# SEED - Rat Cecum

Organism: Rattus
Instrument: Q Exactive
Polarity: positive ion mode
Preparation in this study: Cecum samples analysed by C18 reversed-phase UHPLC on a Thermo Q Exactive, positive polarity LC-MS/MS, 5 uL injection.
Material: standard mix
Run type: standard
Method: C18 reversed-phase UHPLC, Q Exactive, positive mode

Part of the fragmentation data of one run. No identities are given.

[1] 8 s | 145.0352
> 78.997  3
> 84.960  20
> 97.008  9
> 102.970  3
> 121.966  15
> 122.019  100

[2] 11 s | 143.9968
> 78.997  2
> 83.930  5
> 84.960  100
> 97.007  8
> 102.013  2
> 102.948  3
> 102.970  17
> 119.951  2
> 120.024  28
> 120.981  6
> 121.966  9
> 122.019  50
> 125.964  3

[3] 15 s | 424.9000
> 74.886  3
> 90.977  100
> 93.987  4
> 184.801  4
> 220.935  65
> 287.184  4
> 288.922  25
> 308.076  4
> 358.742  4

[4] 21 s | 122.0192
> 60.987  2
> 62.929  2
> 71.952  1
> 72.937  8
> 78.997  5
> 84.960  6
> 87.103  1
> 90.948  6
> 97.008  23
> 98.025  1
> 99.003  5
> 100.025  3
> 104.009  3
> 104.963  1
> 107.073  3
> 122.019  100

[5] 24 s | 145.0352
> 72.937  4
> 84.960  13
> 97.008  7
> 104.009  2
> 113.964  5
> 116.966  6
> 121.966  8
> 122.019  100
> 130.982  20

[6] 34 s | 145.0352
> 78.997  4
> 84.960  14
> 97.008  8
> 104.009  2
> 121.966  11
> 122.019  100

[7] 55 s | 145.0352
> 84.960  16
> 97.008  7
> 121.966  11
> 122.019  100

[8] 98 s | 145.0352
> 84.960  12
> 97.008  8
> 121.966  12
> 122.019  100

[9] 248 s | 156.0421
> 56.965  6
> 72.937  55
> 72.965  1
> 73.938  3
> 74.096  16
> 74.938  2
> 90.948  19
> 97.029  3
> 97.992  2
> 113.964  71
> 114.965  10
> 115.964  18
> 116.002  2
> 130.063  12
> 131.974  29
> 132.976  2
> 133.975  3
> 156.042  100

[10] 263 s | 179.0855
> 56.965  18
> 97.991  11
> 113.964  2
> 116.002  15
> 119.049  7
> 133.065  2
> 134.013  8
> 155.975  5
> 156.970  3
> 161.097  1
> 179.085  100

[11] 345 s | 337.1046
> 63.935  3
> 75.004  4
> 97.908  4
> 337.103  100

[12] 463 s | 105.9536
> 64.928  100
> 77.104  3

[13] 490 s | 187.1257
> 83.086  4
> 88.022  33
> 122.964  25
> 175.891  4
> 187.123  100

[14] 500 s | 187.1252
> 59.070  3
> 88.022  32
> 122.964  30
> 187.123  100

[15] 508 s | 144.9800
> 62.929  21
> 103.956  13
> 121.966  100
> 144.982  4

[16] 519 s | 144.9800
> 62.929  20
> 103.956  14
> 121.966  100
> 144.982  3

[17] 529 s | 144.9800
> 62.929  21
> 103.956  14
> 121.966  100
> 144.982  3

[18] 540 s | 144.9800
> 62.929  21
> 103.956  13
> 121.966  100
> 144.982  3

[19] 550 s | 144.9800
> 62.929  20
> 103.956  13
> 121.966  100
> 144.982  4

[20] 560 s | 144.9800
> 62.929  20
> 103.956  13
> 121.966  100
> 144.982  4

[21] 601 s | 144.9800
> 62.929  22
> 103.956  12
> 120.965  3
> 121.966  100

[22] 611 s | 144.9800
> 62.929  19
> 103.955  12
> 121.966  100

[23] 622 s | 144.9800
> 62.929  17
> 103.956  11
> 121.966  100
> 144.982  4

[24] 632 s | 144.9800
> 62.929  21
> 103.956  14
> 121.966  100
> 144.982  4

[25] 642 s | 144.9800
> 62.929  17
> 103.955  11
> 121.966  100
> 144.982  4

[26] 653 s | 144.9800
> 62.929  19
> 103.956  12
> 121.966  100
> 144.982  4

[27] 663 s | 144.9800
> 62.929  21
> 103.956  13
> 121.966  100
> 144.982  3

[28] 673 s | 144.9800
> 62.929  20
> 103.956  14
> 121.966  100
> 144.982  4

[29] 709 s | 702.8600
> 90.977  52
> 158.964  61
> 226.952  100
> 362.927  7

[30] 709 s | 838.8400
> 77.905  2
> 90.977  38
> 104.973  2
> 158.964  46
> 159.031  3
> 187.829  3
> 226.952  100
> 362.927  12
> 430.916  6
> 830.251  3

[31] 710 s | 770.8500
> 54.991  3
> 90.977  60
> 108.077  4
> 123.841  5
> 158.964  70
> 226.951  100
> 362.926  17
> 754.770  5

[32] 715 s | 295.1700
> 90.977  13
> 208.884  30
> 213.890  13
> 218.868  12
> 231.900  100
> 249.909  9
> 254.141  14
> 262.834  7
